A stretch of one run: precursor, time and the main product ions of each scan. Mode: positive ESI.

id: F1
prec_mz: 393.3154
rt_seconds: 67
| Product m/z | RA |
| --- | --- |
| 149.003 | 21 |
| 209.100 | 11 |
| 260.941 | 10 |
| 267.170 | 12 |
| 268.131 | 100 |
| 269.099 | 50 |
| 279.057 | 9 |
| 323.224 | 14 |
| 335.143 | 20 |
| 361.070 | 15 |
| 363.042 | 9 |
| 375.088 | 11 |
| 377.124 | 19 |
| 377.327 | 17 |

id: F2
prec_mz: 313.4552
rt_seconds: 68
| Product m/z | RA |
| --- | --- |
| 123.066 | 37 |
| 127.143 | 43 |
| 145.180 | 27 |
| 211.004 | 43 |
| 227.164 | 32 |
| 253.306 | 30 |
| 253.881 | 29 |
| 257.196 | 33 |
| 279.053 | 39 |
| 286.085 | 42 |
| 294.270 | 31 |
| 295.174 | 100 |
| 296.197 | 99 |
| 297.212 | 46 |

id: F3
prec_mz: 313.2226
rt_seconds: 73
| Product m/z | RA |
| --- | --- |
| 109.126 | 42 |
| 123.068 | 34 |
| 160.053 | 26 |
| 185.117 | 20 |
| 228.241 | 28 |
| 253.176 | 27 |
| 257.118 | 47 |
| 258.114 | 23 |
| 267.054 | 21 |
| 269.178 | 23 |
| 275.122 | 23 |
| 280.027 | 23 |
| 295.121 | 100 |
| 296.305 | 32 |

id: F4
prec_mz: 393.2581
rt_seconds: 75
| Product m/z | RA |
| --- | --- |
| 134.084 | 11 |
| 150.050 | 9 |
| 199.055 | 10 |
| 251.126 | 12 |
| 267.096 | 35 |
| 268.144 | 100 |
| 269.133 | 30 |
| 332.095 | 11 |
| 333.209 | 11 |
| 335.012 | 13 |
| 351.209 | 10 |
| 375.334 | 17 |
| 376.181 | 18 |
| 377.243 | 11 |

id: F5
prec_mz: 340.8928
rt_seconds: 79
| Product m/z | RA |
| --- | --- |
| 119.050 | 54 |
| 149.084 | 35 |
| 157.053 | 40 |
| 215.998 | 37 |
| 239.238 | 43 |
| 240.999 | 49 |
| 253.179 | 52 |
| 265.139 | 49 |
| 279.113 | 38 |
| 305.140 | 35 |
| 321.009 | 57 |
| 322.093 | 84 |
| 322.995 | 100 |
| 324.087 | 58 |

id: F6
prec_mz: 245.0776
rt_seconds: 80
| Product m/z | RA |
| --- | --- |
| 120.057 | 25 |
| 147.042 | 22 |
| 157.064 | 32 |
| 183.085 | 30 |
| 187.080 | 19 |
| 198.961 | 19 |
| 201.004 | 53 |
| 215.162 | 100 |
| 217.122 | 21 |
| 224.904 | 19 |
| 225.117 | 47 |
| 226.128 | 20 |
| 227.090 | 61 |
| 234.991 | 29 |

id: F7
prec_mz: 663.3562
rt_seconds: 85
| Product m/z | RA |
| --- | --- |
| 334.057 | 11 |
| 495.287 | 30 |
| 496.291 | 19 |
| 549.233 | 7 |
| 550.928 | 7 |
| 551.254 | 100 |
| 552.223 | 44 |
| 552.647 | 8 |
| 607.300 | 78 |
| 608.318 | 25 |
| 644.192 | 7 |
| 644.734 | 9 |
| 645.965 | 10 |
| 648.305 | 10 |

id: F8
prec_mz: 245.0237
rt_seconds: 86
| Product m/z | RA |
| --- | --- |
| 120.094 | 53 |
| 147.071 | 35 |
| 149.022 | 19 |
| 197.116 | 19 |
| 199.069 | 41 |
| 201.050 | 36 |
| 215.078 | 100 |
| 216.095 | 27 |
| 217.071 | 87 |
| 221.897 | 20 |
| 224.886 | 20 |
| 225.075 | 30 |
| 227.039 | 77 |
| 228.159 | 23 |

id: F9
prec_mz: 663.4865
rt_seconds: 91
| Product m/z | RA |
| --- | --- |
| 329.965 | 8 |
| 335.125 | 8 |
| 397.087 | 10 |
| 495.179 | 17 |
| 496.170 | 15 |
| 543.553 | 7 |
| 551.308 | 84 |
| 552.149 | 10 |
| 552.318 | 7 |
| 552.671 | 8 |
| 590.887 | 9 |
| 607.317 | 100 |
| 608.263 | 18 |
| 645.007 | 11 |

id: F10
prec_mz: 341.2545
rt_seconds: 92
| Product m/z | RA |
| --- | --- |
| 133.053 | 33 |
| 149.111 | 72 |
| 219.834 | 35 |
| 241.022 | 28 |
| 246.303 | 29 |
| 259.085 | 38 |
| 260.054 | 33 |
| 265.262 | 55 |
| 267.267 | 40 |
| 282.290 | 74 |
| 312.091 | 65 |
| 322.172 | 100 |
| 325.073 | 51 |
| 326.149 | 56 |

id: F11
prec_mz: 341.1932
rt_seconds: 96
| Product m/z | RA |
| --- | --- |
| 201.172 | 77 |
| 253.149 | 74 |
| 261.211 | 65 |
| 265.195 | 87 |
| 267.241 | 43 |
| 271.143 | 44 |
| 282.290 | 53 |
| 297.073 | 70 |
| 321.075 | 89 |
| 321.401 | 47 |
| 322.077 | 76 |
| 323.111 | 42 |
| 324.000 | 100 |
| 325.104 | 75 |

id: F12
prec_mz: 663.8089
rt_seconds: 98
| Product m/z | RA |
| --- | --- |
| 333.099 | 7 |
| 335.101 | 9 |
| 495.225 | 7 |
| 496.348 | 18 |
| 551.286 | 64 |
| 552.241 | 25 |
| 552.407 | 8 |
| 553.365 | 10 |
| 603.088 | 7 |
| 603.586 | 10 |
| 607.308 | 100 |
| 608.284 | 34 |
| 615.879 | 9 |
| 625.918 | 7 |

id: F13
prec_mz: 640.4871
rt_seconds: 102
| Product m/z | RA |
| --- | --- |
| 195.997 | 66 |
| 196.205 | 43 |
| 214.059 | 100 |
| 310.060 | 35 |
| 558.303 | 31 |
| 579.645 | 39 |
| 580.491 | 45 |
| 583.450 | 32 |
| 592.930 | 32 |
| 603.178 | 29 |
| 605.078 | 36 |
| 613.930 | 30 |
| 621.128 | 33 |
| 631.620 | 38 |

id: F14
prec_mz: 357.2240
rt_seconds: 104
| Product m/z | RA |
| --- | --- |
| 206.068 | 17 |
| 227.064 | 17 |
| 243.022 | 18 |
| 247.179 | 15 |
| 253.935 | 16 |
| 264.303 | 16 |
| 265.232 | 21 |
| 297.141 | 28 |
| 324.143 | 14 |
| 334.875 | 23 |
| 337.023 | 19 |
| 337.257 | 25 |
| 338.149 | 20 |
| 339.281 | 100 |

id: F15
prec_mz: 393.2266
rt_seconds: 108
| Product m/z | RA |
| --- | --- |
| 133.075 | 13 |
| 148.960 | 17 |
| 149.125 | 13 |
| 211.121 | 15 |
| 267.169 | 21 |
| 268.124 | 100 |
| 269.063 | 28 |
| 307.176 | 18 |
| 331.886 | 15 |
| 335.195 | 30 |
| 351.930 | 14 |
| 371.733 | 15 |
| 373.344 | 17 |
| 376.861 | 24 |

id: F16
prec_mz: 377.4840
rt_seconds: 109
| Product m/z | RA |
| --- | --- |
| 159.085 | 28 |
| 171.051 | 29 |
| 183.078 | 21 |
| 249.136 | 27 |
| 251.102 | 100 |
| 275.094 | 21 |
| 332.127 | 22 |
| 337.133 | 26 |
| 356.223 | 33 |
| 358.809 | 28 |
| 359.050 | 35 |
| 360.985 | 32 |
| 361.237 | 33 |
| 363.270 | 31 |

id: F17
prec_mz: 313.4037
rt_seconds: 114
| Product m/z | RA |
| --- | --- |
| 123.114 | 71 |
| 191.006 | 45 |
| 221.064 | 39 |
| 227.122 | 34 |
| 253.081 | 59 |
| 264.144 | 43 |
| 277.177 | 55 |
| 277.975 | 40 |
| 280.080 | 71 |
| 294.249 | 37 |
| 295.042 | 100 |
| 296.317 | 79 |
| 296.992 | 46 |
| 299.013 | 49 |

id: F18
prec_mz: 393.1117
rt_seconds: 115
| Product m/z | RA |
| --- | --- |
| 148.998 | 35 |
| 199.135 | 20 |
| 267.141 | 27 |
| 268.073 | 100 |
| 269.153 | 26 |
| 278.900 | 17 |
| 296.089 | 14 |
| 333.033 | 13 |
| 370.753 | 24 |
| 372.784 | 18 |
| 373.972 | 20 |
| 375.217 | 21 |
| 376.122 | 20 |
| 377.218 | 38 |

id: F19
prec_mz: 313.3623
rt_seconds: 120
| Product m/z | RA |
| --- | --- |
| 189.101 | 46 |
| 197.991 | 48 |
| 249.962 | 40 |
| 253.154 | 77 |
| 265.151 | 78 |
| 265.983 | 100 |
| 267.163 | 62 |
| 270.178 | 49 |
| 270.846 | 96 |
| 294.061 | 60 |
| 294.867 | 47 |
| 295.237 | 91 |
| 296.214 | 66 |
| 296.369 | 39 |

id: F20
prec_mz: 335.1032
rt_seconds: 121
| Product m/z | RA |
| --- | --- |
| 114.073 | 41 |
| 223.959 | 27 |
| 240.115 | 29 |
| 250.068 | 26 |
| 278.075 | 36 |
| 290.047 | 36 |
| 292.835 | 47 |
| 298.116 | 29 |
| 298.999 | 35 |
| 304.073 | 33 |
| 314.084 | 29 |
| 315.107 | 90 |
| 316.073 | 66 |
| 317.037 | 100 |

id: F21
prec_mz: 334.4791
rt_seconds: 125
| Product m/z | RA |
| --- | --- |
| 109.022 | 51 |
| 123.022 | 45 |
| 152.020 | 54 |
| 190.074 | 50 |
| 211.861 | 81 |
| 237.976 | 97 |
| 292.066 | 53 |
| 298.842 | 55 |
| 305.962 | 62 |
| 312.972 | 51 |
| 315.189 | 69 |
| 316.063 | 75 |
| 317.018 | 100 |
| 326.084 | 48 |

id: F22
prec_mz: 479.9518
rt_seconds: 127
| Product m/z | RA |
| --- | --- |
| 230.897 | 12 |
| 237.940 | 13 |
| 328.928 | 19 |
| 366.804 | 13 |
| 398.177 | 12 |
| 404.131 | 10 |
| 415.311 | 13 |
| 418.999 | 16 |
| 439.984 | 13 |
| 442.835 | 13 |
| 444.220 | 34 |
| 450.112 | 10 |
| 462.245 | 100 |
| 469.991 | 10 |

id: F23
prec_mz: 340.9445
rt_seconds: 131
| Product m/z | RA |
| --- | --- |
| 173.115 | 25 |
| 191.209 | 19 |
| 213.209 | 27 |
| 218.064 | 24 |
| 265.206 | 50 |
| 278.084 | 20 |
| 295.022 | 25 |
| 298.157 | 21 |
| 303.865 | 23 |
| 304.181 | 30 |
| 310.834 | 39 |
| 321.267 | 43 |
| 322.235 | 100 |
| 323.261 | 33 |

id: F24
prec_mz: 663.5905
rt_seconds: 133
| Product m/z | RA |
| --- | --- |
| 338.137 | 10 |
| 441.199 | 5 |
| 495.229 | 18 |
| 496.259 | 24 |
| 551.279 | 65 |
| 552.276 | 35 |
| 601.789 | 6 |
| 602.763 | 7 |
| 607.347 | 100 |
| 608.277 | 22 |
| 613.084 | 8 |
| 629.772 | 6 |
| 631.090 | 7 |
| 648.275 | 8 |

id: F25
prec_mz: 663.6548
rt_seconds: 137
| Product m/z | RA |
| --- | --- |
| 334.098 | 12 |
| 494.982 | 14 |
| 495.256 | 17 |
| 496.231 | 20 |
| 534.398 | 12 |
| 549.227 | 20 |
| 551.256 | 100 |
| 552.295 | 30 |
| 554.048 | 16 |
| 607.280 | 94 |
| 607.436 | 40 |
| 608.236 | 23 |
| 617.023 | 13 |
| 649.314 | 12 |

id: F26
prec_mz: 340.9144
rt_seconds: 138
| Product m/z | RA |
| --- | --- |
| 109.099 | 56 |
| 199.084 | 53 |
| 235.867 | 72 |
| 240.959 | 43 |
| 265.112 | 59 |
| 266.209 | 45 |
| 277.162 | 53 |
| 281.304 | 50 |
| 296.115 | 50 |
| 313.261 | 58 |
| 322.203 | 100 |
| 322.902 | 72 |
| 323.159 | 49 |
| 336.274 | 61 |

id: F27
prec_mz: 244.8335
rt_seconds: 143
| Product m/z | RA |
| --- | --- |
| 102.133 | 55 |
| 119.962 | 20 |
| 123.097 | 10 |
| 135.959 | 16 |
| 181.022 | 21 |
| 184.115 | 21 |
| 199.090 | 12 |
| 201.097 | 27 |
| 209.166 | 12 |
| 215.102 | 61 |
| 217.024 | 100 |
| 221.977 | 11 |
| 225.068 | 51 |
| 227.112 | 47 |

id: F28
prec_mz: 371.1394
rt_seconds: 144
| Product m/z | RA |
| --- | --- |
| 129.088 | 36 |
| 147.029 | 60 |
| 149.061 | 38 |
| 194.185 | 36 |
| 207.077 | 32 |
| 258.890 | 50 |
| 259.161 | 40 |
| 310.127 | 49 |
| 312.741 | 32 |
| 333.127 | 37 |
| 334.119 | 47 |
| 351.214 | 39 |
| 353.877 | 37 |
| 355.101 | 100 |

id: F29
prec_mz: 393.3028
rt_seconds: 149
| Product m/z | RA |
| --- | --- |
| 160.147 | 8 |
| 212.090 | 7 |
| 251.121 | 14 |
| 267.078 | 10 |
| 268.138 | 100 |
| 269.059 | 10 |
| 281.223 | 7 |
| 309.135 | 7 |
| 335.242 | 10 |
| 373.195 | 8 |
| 374.010 | 12 |
| 374.407 | 9 |
| 376.207 | 10 |
| 377.230 | 8 |

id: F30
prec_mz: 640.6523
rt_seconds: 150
| Product m/z | RA |
| --- | --- |
| 196.001 | 100 |
| 310.074 | 78 |
| 337.772 | 69 |
| 427.273 | 38 |
| 500.240 | 34 |
| 509.130 | 34 |
| 524.584 | 38 |
| 527.086 | 53 |
| 527.258 | 54 |
| 550.866 | 41 |
| 575.947 | 33 |
| 578.774 | 34 |
| 579.708 | 39 |
| 603.933 | 45 |

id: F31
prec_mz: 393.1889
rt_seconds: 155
| Product m/z | RA |
| --- | --- |
| 148.982 | 36 |
| 211.048 | 21 |
| 239.075 | 19 |
| 251.143 | 24 |
| 267.118 | 36 |
| 268.140 | 100 |
| 269.167 | 21 |
| 283.216 | 15 |
| 297.022 | 20 |
| 374.083 | 25 |
| 375.101 | 30 |
| 376.105 | 16 |
| 377.205 | 26 |
| 391.139 | 15 |

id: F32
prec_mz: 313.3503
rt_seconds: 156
| Product m/z | RA |
| --- | --- |
| 137.118 | 16 |
| 149.084 | 19 |
| 168.116 | 16 |
| 175.105 | 17 |
| 184.209 | 15 |
| 205.959 | 21 |
| 242.928 | 16 |
| 248.209 | 15 |
| 258.116 | 20 |
| 267.053 | 17 |
| 269.042 | 17 |
| 285.209 | 25 |
| 295.142 | 100 |
| 295.767 | 15 |

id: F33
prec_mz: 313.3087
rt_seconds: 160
| Product m/z | RA |
| --- | --- |
| 161.928 | 44 |
| 168.897 | 44 |
| 203.015 | 47 |
| 227.128 | 58 |
| 232.116 | 36 |
| 237.262 | 37 |
| 240.953 | 41 |
| 253.116 | 45 |
| 267.182 | 100 |
| 271.136 | 54 |
| 277.208 | 42 |
| 284.096 | 74 |
| 293.814 | 51 |
| 295.078 | 67 |

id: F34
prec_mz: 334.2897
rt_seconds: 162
| Product m/z | RA |
| --- | --- |
| 237.980 | 76 |
| 248.959 | 43 |
| 260.089 | 41 |
| 263.897 | 37 |
| 283.096 | 43 |
| 290.002 | 89 |
| 306.745 | 100 |
| 310.006 | 57 |
| 314.172 | 52 |
| 315.098 | 100 |
| 316.134 | 62 |
| 316.989 | 48 |
| 327.979 | 46 |
| 329.181 | 43 |

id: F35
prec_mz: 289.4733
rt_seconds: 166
| Product m/z | RA |
| --- | --- |
| 209.086 | 9 |
| 211.050 | 42 |
| 225.152 | 9 |
| 228.938 | 11 |
| 231.990 | 4 |
| 240.957 | 11 |
| 244.070 | 6 |
| 245.173 | 7 |
| 252.958 | 5 |
| 253.120 | 4 |
| 257.240 | 5 |
| 270.056 | 10 |
| 271.063 | 100 |
| 271.906 | 10 |

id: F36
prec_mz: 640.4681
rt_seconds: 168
| Product m/z | RA |
| --- | --- |
| 196.095 | 70 |
| 214.055 | 94 |
| 303.981 | 62 |
| 427.260 | 54 |
| 523.022 | 60 |
| 550.991 | 51 |
| 583.617 | 51 |
| 595.959 | 59 |
| 603.005 | 66 |
| 612.491 | 100 |
| 615.804 | 50 |
| 618.913 | 87 |
| 620.858 | 64 |
| 621.297 | 53 |

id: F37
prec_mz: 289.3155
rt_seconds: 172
| Product m/z | RA |
| --- | --- |
| 105.084 | 18 |
| 164.959 | 8 |
| 175.084 | 39 |
| 204.991 | 13 |
| 210.987 | 24 |
| 241.085 | 17 |
| 243.116 | 14 |
| 248.022 | 15 |
| 253.080 | 22 |
| 258.085 | 28 |
| 261.044 | 10 |
| 267.990 | 11 |
| 271.056 | 100 |
| 272.015 | 19 |

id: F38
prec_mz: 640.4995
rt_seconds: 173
| Product m/z | RA |
| --- | --- |
| 196.088 | 100 |
| 214.107 | 40 |
| 427.266 | 61 |
| 461.959 | 33 |
| 527.121 | 33 |
| 527.992 | 33 |
| 580.811 | 33 |
| 605.524 | 34 |
| 610.654 | 59 |
| 619.137 | 62 |
| 621.007 | 69 |
| 621.620 | 73 |
| 632.157 | 38 |
| 635.053 | 35 |

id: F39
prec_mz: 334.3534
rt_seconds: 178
| Product m/z | RA |
| --- | --- |
| 211.837 | 64 |
| 226.133 | 59 |
| 235.913 | 54 |
| 238.103 | 100 |
| 276.209 | 49 |
| 278.024 | 70 |
| 289.709 | 60 |
| 293.174 | 49 |
| 293.908 | 51 |
| 308.151 | 73 |
| 311.741 | 63 |
| 315.058 | 94 |
| 316.022 | 57 |
| 317.040 | 65 |

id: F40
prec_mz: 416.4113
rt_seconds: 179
| Product m/z | RA |
| --- | --- |
| 172.120 | 8 |
| 228.076 | 44 |
| 245.062 | 100 |
| 246.110 | 10 |
| 323.272 | 8 |
| 378.086 | 9 |
| 398.201 | 25 |
| 398.789 | 13 |
| 399.148 | 15 |
| 400.072 | 8 |
| 400.741 | 9 |
| 401.108 | 14 |
| 405.076 | 8 |
| 406.693 | 16 |

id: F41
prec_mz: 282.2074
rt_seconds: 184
| Product m/z | RA |
| --- | --- |
| 121.033 | 20 |
| 123.051 | 20 |
| 145.147 | 28 |
| 191.169 | 19 |
| 237.130 | 35 |
| 245.133 | 33 |
| 246.995 | 30 |
| 247.221 | 67 |
| 253.898 | 19 |
| 263.089 | 100 |
| 263.848 | 44 |
| 264.159 | 25 |
| 265.213 | 87 |
| 266.928 | 18 |

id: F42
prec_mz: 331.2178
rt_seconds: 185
| Product m/z | RA |
| --- | --- |
| 133.053 | 4 |
| 169.093 | 4 |
| 170.092 | 6 |
| 202.053 | 4 |
| 269.043 | 11 |
| 271.053 | 7 |
| 288.272 | 4 |
| 302.978 | 5 |
| 303.849 | 4 |
| 308.094 | 4 |
| 312.006 | 8 |
| 313.211 | 100 |
| 313.923 | 4 |
| 314.205 | 11 |

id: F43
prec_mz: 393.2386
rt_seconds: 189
| Product m/z | RA |
| --- | --- |
| 199.114 | 26 |
| 251.137 | 23 |
| 267.043 | 23 |
| 268.180 | 100 |
| 269.196 | 65 |
| 292.084 | 20 |
| 335.111 | 25 |
| 346.846 | 19 |
| 361.144 | 21 |
| 375.010 | 36 |
| 375.285 | 61 |
| 376.156 | 49 |
| 377.099 | 36 |
| 378.963 | 17 |

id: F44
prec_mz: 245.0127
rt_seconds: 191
| Product m/z | RA |
| --- | --- |
| 120.068 | 35 |
| 134.971 | 31 |
| 136.053 | 32 |
| 159.022 | 19 |
| 187.074 | 25 |
| 199.047 | 19 |
| 201.177 | 17 |
| 211.990 | 27 |
| 215.059 | 100 |
| 217.087 | 37 |
| 225.040 | 89 |
| 225.262 | 28 |
| 226.170 | 32 |
| 227.042 | 57 |

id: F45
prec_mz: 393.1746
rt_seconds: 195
| Product m/z | RA |
| --- | --- |
| 148.936 | 13 |
| 251.028 | 11 |
| 266.262 | 10 |
| 267.022 | 10 |
| 268.113 | 100 |
| 269.060 | 29 |
| 278.998 | 11 |
| 323.233 | 12 |
| 362.082 | 15 |
| 370.710 | 10 |
| 374.047 | 14 |
| 375.136 | 33 |
| 376.192 | 27 |
| 377.263 | 17 |

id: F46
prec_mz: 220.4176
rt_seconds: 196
| Product m/z | RA |
| --- | --- |
| 124.147 | 15 |
| 160.084 | 9 |
| 163.147 | 17 |
| 173.801 | 6 |
| 178.073 | 2 |
| 197.797 | 3 |
| 201.004 | 100 |
| 202.835 | 16 |

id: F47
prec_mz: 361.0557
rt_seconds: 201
| Product m/z | RA |
| --- | --- |
| 216.069 | 100 |
| 217.105 | 12 |
| 301.051 | 5 |
| 319.107 | 12 |
| 329.033 | 10 |
| 341.298 | 9 |

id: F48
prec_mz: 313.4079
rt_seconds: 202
| Product m/z | RA |
| --- | --- |
| 127.116 | 47 |
| 194.897 | 43 |
| 217.836 | 32 |
| 227.143 | 52 |
| 252.963 | 69 |
| 255.175 | 30 |
| 255.928 | 37 |
| 267.115 | 44 |
| 285.003 | 89 |
| 291.762 | 38 |
| 293.927 | 56 |
| 295.163 | 100 |
| 297.020 | 48 |
| 298.835 | 62 |

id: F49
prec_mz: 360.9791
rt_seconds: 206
| Product m/z | RA |
| --- | --- |
| 188.085 | 15 |
| 215.995 | 100 |
| 216.999 | 46 |
| 313.926 | 18 |
| 319.261 | 39 |
| 329.081 | 14 |
| 333.810 | 18 |
| 341.298 | 92 |
| 342.161 | 68 |
| 342.856 | 19 |
| 343.207 | 18 |
| 343.981 | 28 |
| 346.147 | 21 |
| 354.053 | 14 |

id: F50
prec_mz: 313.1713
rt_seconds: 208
| Product m/z | RA |
| --- | --- |
| 113.897 | 35 |
| 195.032 | 100 |
| 236.143 | 40 |
| 253.301 | 63 |
| 257.209 | 35 |
| 267.147 | 38 |
| 279.170 | 60 |
| 283.164 | 48 |
| 289.706 | 45 |
| 293.034 | 91 |
| 295.054 | 39 |
| 296.195 | 59 |
| 297.307 | 39 |
| 310.336 | 65 |

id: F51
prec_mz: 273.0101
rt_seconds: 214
| Product m/z | RA |
| --- | --- |
| 100.130 | 40 |
| 189.053 | 33 |
| 193.116 | 36 |
| 208.966 | 42 |
| 211.048 | 47 |
| 225.182 | 31 |
| 231.106 | 72 |
| 235.147 | 38 |
| 236.969 | 29 |
| 237.204 | 46 |
| 245.122 | 42 |
| 249.053 | 55 |
| 254.038 | 74 |
| 255.157 | 100 |

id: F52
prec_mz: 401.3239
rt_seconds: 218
| Product m/z | RA |
| --- | --- |
| 133.072 | 75 |
| 144.916 | 38 |
| 189.044 | 57 |
| 238.984 | 32 |
| 251.103 | 71 |
| 310.073 | 35 |
| 313.213 | 43 |
| 339.126 | 29 |
| 357.116 | 48 |
| 369.101 | 26 |
| 382.050 | 52 |
| 383.145 | 100 |
| 384.208 | 33 |
| 397.929 | 27 |

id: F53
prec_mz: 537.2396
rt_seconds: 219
| Product m/z | RA |
| --- | --- |
| 483.082 | 21 |
| 484.247 | 11 |
| 487.170 | 75 |
| 488.074 | 38 |
| 490.926 | 12 |
| 501.125 | 18 |
| 504.169 | 19 |
| 505.114 | 100 |
| 506.123 | 31 |
| 514.166 | 18 |
| 518.197 | 18 |
| 519.145 | 40 |
| 520.110 | 19 |
| 521.118 | 10 |

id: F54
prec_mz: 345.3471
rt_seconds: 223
| Product m/z | RA |
| --- | --- |
| 169.028 | 15 |
| 170.050 | 2 |
| 313.081 | 100 |
| 314.070 | 19 |
| 327.132 | 10 |
| 328.061 | 3 |

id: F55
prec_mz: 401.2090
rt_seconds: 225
| Product m/z | RA |
| --- | --- |
| 133.102 | 47 |
| 145.086 | 34 |
| 147.111 | 34 |
| 176.977 | 35 |
| 188.976 | 34 |
| 251.089 | 54 |
| 310.052 | 36 |
| 311.076 | 30 |
| 313.101 | 50 |
| 370.092 | 26 |
| 382.153 | 50 |
| 383.165 | 100 |
| 384.101 | 29 |
| 385.080 | 25 |

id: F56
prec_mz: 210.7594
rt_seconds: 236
| Product m/z | RA |
| --- | --- |
| 123.080 | 62 |
| 137.021 | 7 |
| 149.115 | 50 |
| 150.022 | 39 |
| 166.836 | 42 |
| 167.025 | 75 |
| 179.959 | 14 |
| 181.021 | 9 |
| 181.215 | 14 |
| 183.142 | 5 |
| 191.055 | 100 |
| 191.929 | 53 |
| 194.083 | 13 |

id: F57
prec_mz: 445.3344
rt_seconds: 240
| Product m/z | RA |
| --- | --- |
| 133.051 | 84 |
| 145.104 | 44 |
| 177.019 | 86 |
| 195.113 | 39 |
| 207.031 | 59 |
| 251.087 | 84 |
| 295.036 | 68 |
| 339.140 | 48 |
| 354.050 | 43 |
| 357.205 | 92 |
| 401.166 | 100 |
| 426.103 | 45 |
| 427.047 | 72 |
| 428.088 | 77 |

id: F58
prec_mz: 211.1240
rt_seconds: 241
| Product m/z | RA |
| --- | --- |
| 109.084 | 44 |
| 110.115 | 97 |
| 134.055 | 100 |
| 137.059 | 28 |
| 148.022 | 65 |
| 149.070 | 69 |
| 163.053 | 29 |
| 166.997 | 100 |
| 181.108 | 79 |
| 183.116 | 46 |
| 188.241 | 57 |
| 190.974 | 64 |
| 191.176 | 64 |
| 193.021 | 60 |

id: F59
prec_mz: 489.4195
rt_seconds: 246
| Product m/z | RA |
| --- | --- |
| 144.950 | 27 |
| 177.047 | 54 |
| 189.034 | 53 |
| 195.083 | 30 |
| 221.007 | 29 |
| 239.160 | 51 |
| 251.139 | 53 |
| 295.107 | 46 |
| 339.188 | 38 |
| 383.178 | 37 |
| 401.195 | 85 |
| 445.234 | 100 |
| 470.056 | 29 |
| 471.178 | 29 |

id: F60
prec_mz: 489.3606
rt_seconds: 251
| Product m/z | RA |
| --- | --- |
| 177.021 | 68 |
| 189.115 | 38 |
| 215.072 | 53 |
| 221.092 | 39 |
| 239.108 | 53 |
| 283.067 | 28 |
| 295.097 | 41 |
| 339.146 | 30 |
| 357.140 | 29 |
| 401.208 | 76 |
| 445.157 | 100 |
| 449.264 | 28 |
| 471.181 | 97 |
| 472.103 | 46 |

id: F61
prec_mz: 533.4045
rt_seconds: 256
| Product m/z | RA |
| --- | --- |
| 171.067 | 31 |
| 177.023 | 96 |
| 215.030 | 83 |
| 221.066 | 51 |
| 239.052 | 51 |
| 251.087 | 38 |
| 283.139 | 44 |
| 295.152 | 31 |
| 339.185 | 30 |
| 401.154 | 31 |
| 445.197 | 100 |
| 489.167 | 82 |
| 490.133 | 34 |
| 515.188 | 34 |

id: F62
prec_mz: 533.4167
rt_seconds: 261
| Product m/z | RA |
| --- | --- |
| 177.116 | 63 |
| 215.089 | 40 |
| 221.005 | 29 |
| 239.130 | 23 |
| 251.169 | 31 |
| 283.102 | 31 |
| 295.084 | 37 |
| 327.203 | 27 |
| 339.141 | 29 |
| 401.401 | 26 |
| 427.193 | 22 |
| 445.277 | 26 |
| 489.194 | 100 |
| 515.250 | 48 |

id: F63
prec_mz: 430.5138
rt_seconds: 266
| Product m/z | RA |
| --- | --- |
| 252.090 | 41 |
| 267.109 | 44 |
| 370.016 | 84 |
| 370.947 | 29 |
| 371.925 | 60 |
| 386.061 | 29 |
| 394.213 | 33 |
| 397.227 | 32 |
| 398.343 | 37 |
| 410.901 | 43 |
| 411.114 | 37 |
| 413.067 | 100 |
| 413.309 | 31 |
| 414.116 | 59 |

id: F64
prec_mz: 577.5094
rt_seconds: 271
| Product m/z | RA |
| --- | --- |
| 177.088 | 52 |
| 221.089 | 33 |
| 283.109 | 48 |
| 339.116 | 60 |
| 427.134 | 63 |
| 516.167 | 27 |
| 533.021 | 39 |
| 533.227 | 32 |
| 540.071 | 34 |
| 541.043 | 30 |
| 558.201 | 60 |
| 559.127 | 59 |
| 560.127 | 100 |
| 561.055 | 74 |

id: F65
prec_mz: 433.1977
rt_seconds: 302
| Product m/z | RA |
| --- | --- |
| 195.150 | 37 |
| 196.124 | 6 |
| 223.129 | 100 |
| 224.153 | 18 |
| 249.082 | 3 |
| 251.080 | 48 |
| 252.107 | 7 |
| 335.063 | 5 |
| 354.074 | 4 |
| 397.141 | 17 |
| 415.145 | 25 |
| 416.149 | 4 |
| 417.161 | 3 |
| 431.260 | 6 |

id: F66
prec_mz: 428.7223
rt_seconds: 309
| Product m/z | RA |
| --- | --- |
| 171.068 | 7 |
| 183.143 | 11 |
| 223.132 | 9 |
| 224.113 | 7 |
| 250.106 | 9 |
| 276.101 | 7 |
| 352.886 | 6 |
| 398.162 | 8 |
| 399.132 | 7 |
| 409.275 | 10 |
| 410.296 | 100 |
| 411.328 | 35 |
| 412.171 | 22 |
| 413.276 | 35 |

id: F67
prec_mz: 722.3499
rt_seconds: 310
| Product m/z | RA |
| --- | --- |
| 396.270 | 2 |
| 414.330 | 4 |
| 558.301 | 3 |
| 576.307 | 8 |
| 577.284 | 2 |
| 704.378 | 100 |
| 705.363 | 42 |
| 706.352 | 11 |
| 720.337 | 5 |

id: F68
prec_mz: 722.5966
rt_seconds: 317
| Product m/z | RA |
| --- | --- |
| 396.374 | 2 |
| 576.294 | 5 |
| 704.376 | 100 |
| 705.338 | 41 |
| 706.349 | 12 |
| 720.329 | 5 |

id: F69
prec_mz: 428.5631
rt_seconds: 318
| Product m/z | RA |
| --- | --- |
| 147.019 | 6 |
| 251.037 | 4 |
| 310.110 | 5 |
| 338.114 | 5 |
| 352.134 | 5 |
| 382.138 | 7 |
| 383.256 | 7 |
| 398.239 | 6 |
| 400.163 | 12 |
| 409.091 | 17 |
| 410.289 | 100 |
| 411.263 | 34 |
| 412.281 | 27 |
| 413.254 | 16 |

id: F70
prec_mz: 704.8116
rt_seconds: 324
| Product m/z | RA |
| --- | --- |
| 364.238 | 3 |
| 365.236 | 2 |
| 378.312 | 12 |
| 379.322 | 4 |
| 396.281 | 49 |
| 397.301 | 14 |
| 398.313 | 2 |
| 558.319 | 100 |
| 559.302 | 39 |
| 560.350 | 10 |

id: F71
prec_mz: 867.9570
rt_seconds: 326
| Product m/z | RA |
| --- | --- |
| 380.261 | 3 |
| 381.241 | 3 |
| 394.284 | 6 |
| 396.344 | 4 |
| 412.334 | 36 |
| 413.317 | 15 |
| 414.322 | 12 |
| 575.328 | 4 |
| 720.441 | 100 |
| 721.419 | 61 |
| 722.422 | 56 |
| 723.385 | 24 |
| 850.488 | 60 |
| 851.476 | 24 |

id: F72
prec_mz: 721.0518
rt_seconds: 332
| Product m/z | RA |
| --- | --- |
| 380.316 | 8 |
| 381.209 | 5 |
| 394.249 | 13 |
| 395.249 | 7 |
| 396.324 | 4 |
| 412.292 | 63 |
| 413.291 | 20 |
| 414.341 | 10 |
| 574.339 | 100 |
| 575.282 | 31 |
| 576.351 | 31 |
| 577.297 | 9 |
| 704.353 | 31 |
| 705.383 | 4 |

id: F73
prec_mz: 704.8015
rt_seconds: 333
| Product m/z | RA |
| --- | --- |
| 364.379 | 5 |
| 378.309 | 13 |
| 396.327 | 54 |
| 397.310 | 24 |
| 398.369 | 5 |
| 558.315 | 100 |
| 558.890 | 3 |
| 559.315 | 42 |
| 560.256 | 10 |
| 560.474 | 4 |
| 677.446 | 3 |
| 684.920 | 5 |
| 686.280 | 5 |
| 688.284 | 3 |

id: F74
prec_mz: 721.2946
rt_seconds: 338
| Product m/z | RA |
| --- | --- |
| 378.284 | 13 |
| 380.266 | 3 |
| 394.228 | 2 |
| 396.274 | 9 |
| 398.356 | 4 |
| 412.356 | 4 |
| 414.299 | 44 |
| 415.325 | 8 |
| 574.346 | 9 |
| 576.302 | 100 |
| 577.310 | 42 |
| 690.352 | 3 |
| 704.363 | 71 |
| 705.381 | 24 |

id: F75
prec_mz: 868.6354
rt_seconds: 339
| Product m/z | RA |
| --- | --- |
| 378.276 | 9 |
| 394.274 | 5 |
| 396.339 | 5 |
| 414.305 | 5 |
| 415.349 | 5 |
| 704.410 | 6 |
| 705.392 | 4 |
| 722.431 | 30 |
| 723.397 | 12 |
| 724.336 | 5 |
| 850.493 | 100 |
| 851.444 | 53 |
| 852.436 | 11 |
| 866.431 | 25 |

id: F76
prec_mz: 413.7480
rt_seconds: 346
| Product m/z | RA |
| --- | --- |
| 162.147 | 7 |
| 165.106 | 6 |
| 173.058 | 12 |
| 181.095 | 11 |
| 250.210 | 10 |
| 251.122 | 7 |
| 382.235 | 7 |
| 394.274 | 100 |
| 395.232 | 27 |
| 396.238 | 41 |
| 397.274 | 71 |
| 398.260 | 32 |
| 399.327 | 7 |
| 411.269 | 7 |

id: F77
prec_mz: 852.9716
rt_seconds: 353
| Product m/z | RA |
| --- | --- |
| 380.288 | 4 |
| 398.318 | 25 |
| 399.322 | 5 |
| 560.394 | 6 |
| 706.407 | 100 |
| 707.391 | 52 |
| 708.387 | 13 |

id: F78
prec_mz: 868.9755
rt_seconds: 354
| Product m/z | RA |
| --- | --- |
| 380.347 | 12 |
| 381.311 | 3 |
| 398.301 | 66 |
| 399.352 | 23 |
| 400.264 | 4 |
| 560.354 | 3 |
| 706.378 | 83 |
| 706.519 | 14 |
| 707.352 | 40 |
| 708.268 | 4 |
| 722.401 | 100 |
| 723.345 | 56 |
| 724.414 | 19 |
| 866.416 | 4 |

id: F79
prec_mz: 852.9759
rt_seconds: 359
| Product m/z | RA |
| --- | --- |
| 398.333 | 22 |
| 399.383 | 7 |
| 706.420 | 100 |
| 707.401 | 42 |
| 708.391 | 9 |

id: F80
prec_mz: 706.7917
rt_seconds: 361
| Product m/z | RA |
| --- | --- |
| 366.292 | 3 |
| 380.287 | 6 |
| 381.328 | 2 |
| 398.330 | 57 |
| 399.301 | 14 |
| 560.349 | 100 |
| 561.302 | 38 |
| 562.370 | 7 |

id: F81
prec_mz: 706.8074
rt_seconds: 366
| Product m/z | RA |
| --- | --- |
| 366.316 | 4 |
| 380.345 | 8 |
| 381.274 | 2 |
| 398.315 | 48 |
| 399.294 | 14 |
| 560.322 | 100 |
| 561.308 | 33 |
| 561.543 | 2 |
| 562.321 | 7 |

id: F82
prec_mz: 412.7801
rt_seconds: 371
| Product m/z | RA |
| --- | --- |
| 147.135 | 12 |
| 159.194 | 12 |
| 197.079 | 7 |
| 207.012 | 6 |
| 266.951 | 7 |
| 380.247 | 11 |
| 382.240 | 12 |
| 383.156 | 8 |
| 394.239 | 26 |
| 395.235 | 10 |
| 396.312 | 100 |
| 397.270 | 34 |
| 410.264 | 6 |
| 410.458 | 7 |

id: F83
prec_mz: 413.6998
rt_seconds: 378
| Product m/z | RA |
| --- | --- |
| 145.092 | 5 |
| 173.083 | 10 |
| 178.160 | 4 |
| 206.192 | 4 |
| 267.158 | 23 |
| 268.167 | 5 |
| 382.226 | 5 |
| 394.357 | 7 |
| 395.342 | 7 |
| 396.288 | 19 |
| 397.269 | 51 |
| 398.261 | 11 |
| 410.294 | 100 |
| 411.286 | 35 |

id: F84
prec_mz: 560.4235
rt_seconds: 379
| Product m/z | RA |
| --- | --- |
| 280.992 | 5 |
| 366.313 | 16 |
| 380.301 | 20 |
| 381.277 | 8 |
| 398.273 | 100 |
| 399.313 | 45 |
| 440.346 | 4 |
| 441.396 | 6 |
| 489.953 | 5 |
| 524.238 | 9 |
| 541.237 | 17 |
| 541.995 | 10 |
| 542.356 | 11 |
| 547.602 | 7 |

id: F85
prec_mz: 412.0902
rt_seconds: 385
| Product m/z | RA |
| --- | --- |
| 171.133 | 9 |
| 173.139 | 13 |
| 199.038 | 9 |
| 206.138 | 10 |
| 267.045 | 37 |
| 283.097 | 9 |
| 340.280 | 12 |
| 382.317 | 11 |
| 393.236 | 12 |
| 394.226 | 19 |
| 395.215 | 14 |
| 396.241 | 27 |
| 397.268 | 67 |
| 410.282 | 100 |

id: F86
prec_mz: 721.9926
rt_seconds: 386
| Product m/z | RA |
| --- | --- |
| 204.105 | 8 |
| 380.362 | 6 |
| 412.348 | 14 |
| 561.386 | 5 |
| 574.408 | 28 |
| 575.368 | 17 |
| 576.326 | 8 |
| 690.349 | 58 |
| 691.400 | 30 |
| 692.405 | 6 |
| 704.378 | 100 |
| 705.361 | 53 |
| 706.393 | 10 |
| 720.425 | 86 |

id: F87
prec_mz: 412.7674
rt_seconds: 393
| Product m/z | RA |
| --- | --- |
| 131.118 | 25 |
| 150.163 | 23 |
| 161.199 | 27 |
| 165.043 | 25 |
| 209.007 | 29 |
| 223.084 | 33 |
| 267.061 | 47 |
| 384.264 | 45 |
| 393.298 | 34 |
| 394.255 | 51 |
| 395.099 | 57 |
| 396.207 | 100 |
| 397.231 | 61 |
| 398.232 | 46 |

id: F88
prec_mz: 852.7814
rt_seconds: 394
| Product m/z | RA |
| --- | --- |
| 398.304 | 16 |
| 399.305 | 4 |
| 560.327 | 3 |
| 706.415 | 100 |
| 707.368 | 41 |
| 708.313 | 7 |
| 850.531 | 4 |

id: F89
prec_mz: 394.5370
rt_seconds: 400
| Product m/z | RA |
| --- | --- |
| 128.099 | 33 |
| 145.078 | 26 |
| 153.013 | 27 |
| 174.178 | 29 |
| 193.028 | 34 |
| 211.093 | 34 |
| 239.098 | 39 |
| 249.125 | 39 |
| 252.067 | 39 |
| 267.078 | 100 |
| 268.144 | 47 |
| 364.174 | 51 |
| 378.264 | 83 |
| 379.284 | 83 |

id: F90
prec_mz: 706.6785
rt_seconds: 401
| Product m/z | RA |
| --- | --- |
| 366.285 | 3 |
| 380.294 | 11 |
| 381.352 | 2 |
| 398.303 | 38 |
| 399.283 | 11 |
| 560.332 | 100 |
| 561.319 | 45 |
| 562.224 | 4 |
| 562.428 | 3 |
| 647.175 | 3 |
| 704.346 | 7 |

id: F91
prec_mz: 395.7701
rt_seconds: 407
| Product m/z | RA |
| --- | --- |
| 143.084 | 15 |
| 145.094 | 28 |
| 159.091 | 15 |
| 173.132 | 30 |
| 175.040 | 16 |
| 176.016 | 14 |
| 206.199 | 17 |
| 209.014 | 14 |
| 269.188 | 20 |
| 324.198 | 21 |
| 366.270 | 22 |
| 380.250 | 43 |
| 381.276 | 100 |
| 382.298 | 24 |

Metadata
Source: Fungi
Instrument: amaZon X
Preparation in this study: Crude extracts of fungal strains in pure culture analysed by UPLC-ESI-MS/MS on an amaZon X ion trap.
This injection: material: crude extract of pure fungal culture; method: UPLC-ESI-MS/MS, amaZon X; setting: root endosphere isolate
Dataset: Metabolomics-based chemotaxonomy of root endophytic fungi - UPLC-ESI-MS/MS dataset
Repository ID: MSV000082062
